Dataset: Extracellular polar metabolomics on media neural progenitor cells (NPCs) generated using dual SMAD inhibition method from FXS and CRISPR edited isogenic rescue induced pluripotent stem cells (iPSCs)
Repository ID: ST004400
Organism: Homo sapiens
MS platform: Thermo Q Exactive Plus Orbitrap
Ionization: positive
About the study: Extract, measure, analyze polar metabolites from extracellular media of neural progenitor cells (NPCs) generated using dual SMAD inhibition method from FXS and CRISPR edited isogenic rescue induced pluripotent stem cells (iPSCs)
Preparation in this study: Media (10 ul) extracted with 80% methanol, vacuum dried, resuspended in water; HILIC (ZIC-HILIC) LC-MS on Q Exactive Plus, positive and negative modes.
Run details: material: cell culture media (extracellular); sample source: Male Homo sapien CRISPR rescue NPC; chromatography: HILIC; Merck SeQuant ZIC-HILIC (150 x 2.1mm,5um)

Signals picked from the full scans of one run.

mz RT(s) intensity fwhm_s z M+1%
481.204 157 2.6e5 30 - -
370.207 157 2.4e5 46 - -
393.151 157 2.3e5 62 - -
446.259 157 1.9e5 54 - -
254.159 157 1.9e5 102 - -
319.115 157 1.8e5 67 - -
440.321 157 1.6e5 57 - -
345.231 157 1.6e5 42 - -
680.405 157 1.5e5 24 - -
488.270 157 1.4e5 34 - -
333.151 157 1.3e5 33 - -
384.222 157 1.3e5 66 - -
474.254 157 1.2e5 30 - -
303.141 157 1.1e5 65 - -
430.228 157 1.1e5 33 - -
356.227 157 9.3e4 50 - -
532.296 157 9.2e4 33 - -
391.136 157 9.2e4 11 - -
614.447 157 8.6e4 30 - -
701.334 157 8.0e4 27 - -
643.405 157 6.8e4 23 - -
119.118 157 6.4e4 10 - -
206.154 157 5.9e4 13 - -
267.144 159 3.2e5 37 - -
402.233 159 2.8e5 69 - -
326.180 159 2.4e5 55 - -
490.285 159 1.7e5 65 - -
160.076 159 1.6e5 22 - -
407.167 159 1.5e5 69 - -
133.076 159 1.1e5 29 - -
342.175 159 1.1e5 75 - -
442.337 159 1.0e5 47 - -
622.364 159 9.4e4 42 - -
393.209 159 9.4e4 21 - -
444.279 159 9.2e4 34 - -
630.317 159 7.3e4 40 - -
532.332 159 7.2e4 11 - -
172.097 160 1.4e5 26 - -
586.291 160 7.1e4 24 - -
383.217 160 6.3e4 9 - -
158.154 162 2.7e5 205 - -
122.077 162 7.5e4 53 - -
138.091 163 3.0e5 14 - -
437.235 163 6.6e4 17 - -
178.114 164 1.4e5 29 - -
150.112 164 6.9e4 26 - -
558.420 164 5.6e4 7 - -
343.215 166 8.5e4 30 - -
270.154 166 7.9e4 14 - -
207.123 166 6.6e4 9 - -
111.044 166 5.6e4 19 - -
100.076 167 3.3e5 26 - -
358.206 167 2.4e5 69 - -
275.089 167 1.5e5 87 - -
312.165 167 1.3e5 63 - -
208.022 167 7.5e4 20 - -
156.077 167 5.9e4 12 - -
653.413 167 5.8e4 10 - -
168.123 167 5.8e4 14 - -
599.267 167 5.0e4 13 - -
321.130 169 4.2e5 103 - -
89.060 169 2.0e5 53 - -
133.086 169 2.0e5 53 - -
297.154 169 1.5e5 59 - -
219.122 169 1.4e5 95 - -
309.227 169 9.7e4 60 - -
805.417 169 8.6e4 47 - -
121.076 169 6.7e4 16 - -
131.070 169 6.7e4 32 - -
245.099 169 6.6e4 17 - -
146.165 169 5.5e4 14 - -
497.235 170 3.4e5 60 - -
305.156 170 2.0e5 115 - -
217.104 170 1.9e5 116 - -
179.119 170 1.0e5 23 - -
555.241 170 5.2e4 22 - -
421.146 170 5.0e4 7 - -
175.086 172 1.2e5 19 - -
349.183 172 1.1e5 86 - -
296.170 172 9.1e4 82 - -
511.214 172 8.5e4 52 - -
166.040 173 7.1e4 13 - -
431.267 173 5.4e4 12 - -
87.044 175 1.9e5 79 - -
171.185 175 1.5e5 32 - -
546.487 175 1.1e5 96 - -
170.096 175 1.0e5 37 - -
122.086 175 6.9e4 26 - -
210.133 175 5.3e4 13 - -
182.165 175 4.8e4 6 - -
101.060 175 4.5e4 7 - -
221.017 176 1.2e5 23 - -
393.209 176 8.2e4 36 - -
405.199 176 8.1e4 17 - -
119.084 176 7.8e4 17 - -
108.045 176 7.6e4 40 - -
139.106 176 7.0e4 10 - -
208.108 176 6.8e4 10 - -
139.123 176 6.5e4 23 - -
182.081 176 5.2e4 9 - -
340.196 177 1.3e5 73 - -
206.139 177 1.0e5 20 - -
339.373 177 6.8e4 10 - -
161.071 180 7.5e4 23 - -
227.102 180 5.6e4 30 - -
363.141 182 1.6e5 67 - -
297.137 182 1.0e5 26 - -
161.096 182 7.8e4 50 - -
534.311 183 1.2e5 65 - -
255.243 183 6.6e4 49 - -
178.109 183 6.3e4 9 - -
123.048 185 1.7e5 17 - -
435.163 185 7.3e4 43 - -
235.080 185 5.6e4 17 - -
585.288 186 2.6e5 66 - -
673.340 186 1.7e5 60 - -
127.050 186 8.9e4 59 - -
122.086 186 7.5e4 13 - -
191.092 186 6.3e4 11 - -
277.104 187 4.1e5 118 - -
541.261 187 3.4e5 106 1 27
178.114 187 2.6e5 33 - -
305.099 187 2.3e5 69 - -
349.125 187 2.2e5 67 - -
379.136 187 1.9e5 32 - -
423.162 187 1.5e5 72 - -
451.193 187 1.2e5 79 - -
192.113 187 1.1e5 30 - -
454.212 187 1.1e5 50 - -
275.110 187 1.0e5 98 - -
235.118 187 8.5e4 16 - -
163.112 187 8.3e4 39 - -
333.094 187 8.0e4 11 - -
268.139 187 7.2e4 19 - -
106.053 187 6.4e4 43 - -
164.082 189 2.1e5 16 - -
123.064 189 1.4e5 13 - -
123.046 189 1.1e5 14 - -
310.248 189 8.8e4 26 - -
147.055 189 8.8e4 52 - -
174.112 189 8.1e4 37 - -
252.048 189 7.7e4 9 - -
343.215 189 7.6e4 10 - -
488.269 189 7.5e4 9 - -
383.217 189 7.4e4 27 - -
120.091 189 5.9e4 24 - -
119.060 190 3.7e5 14 - -
79.042 190 1.8e5 23 - -
150.128 190 1.6e5 60 - -
467.188 190 1.0e5 73 - -
222.116 190 9.7e4 13 - -
115.050 190 8.7e4 34 - -
261.073 190 8.7e4 60 - -
181.108 190 7.5e4 29 - -
96.045 192 3.2e5 26 - -
314.180 192 2.2e5 67 - -
210.123 192 6.6e4 26 - -
210.112 192 5.8e4 21 - -
500.378 192 5.3e4 14 - -
153.066 193 2.0e5 56 - -
190.050 193 1.6e5 37 - -
176.118 193 1.2e5 54 - -
118.091 193 9.9e4 60 - -
162.077 193 9.2e4 65 - -
263.081 193 9.0e4 105 - -
136.076 193 6.8e4 40 - -
251.185 193 6.7e4 29 - -
182.081 193 6.5e4 30 - -
261.121 193 6.4e4 20 - -
169.133 193 6.1e4 16 - -
213.094 193 5.4e4 16 - -
97.040 195 2.0e5 14 - -
405.322 195 1.4e5 29 - -
220.108 195 1.4e5 24 - -
139.098 195 9.8e4 24 - -
240.143 195 8.6e4 76 - -
237.123 195 6.8e4 10 - -
216.123 195 6.3e4 19 - -
399.026 196 1.3e5 21 - -
114.128 197 9.8e4 162 - -
119.085 197 8.8e4 7 - -
319.136 197 7.1e4 20 - -
158.117 197 7.0e4 43 - -
341.127 199 3.1e5 24 - -
203.139 199 1.6e5 33 - -
178.109 199 1.3e5 40 - -
170.117 199 1.2e5 43 - -
259.115 199 1.1e5 65 - -
148.042 199 1.0e5 16 - -
200.092 199 8.6e4 70 - -
164.056 199 7.3e4 7 - -
231.084 199 7.3e4 22 - -
115.095 199 5.0e4 7 - -
178.114 200 2.7e5 20 - -
179.119 200 1.7e5 32 - -
205.064 200 1.3e5 21 - -
178.107 200 9.4e4 10 - -
250.987 200 8.5e4 54 - -
108.081 200 5.8e4 19 - -
178.046 200 5.1e4 14 - -
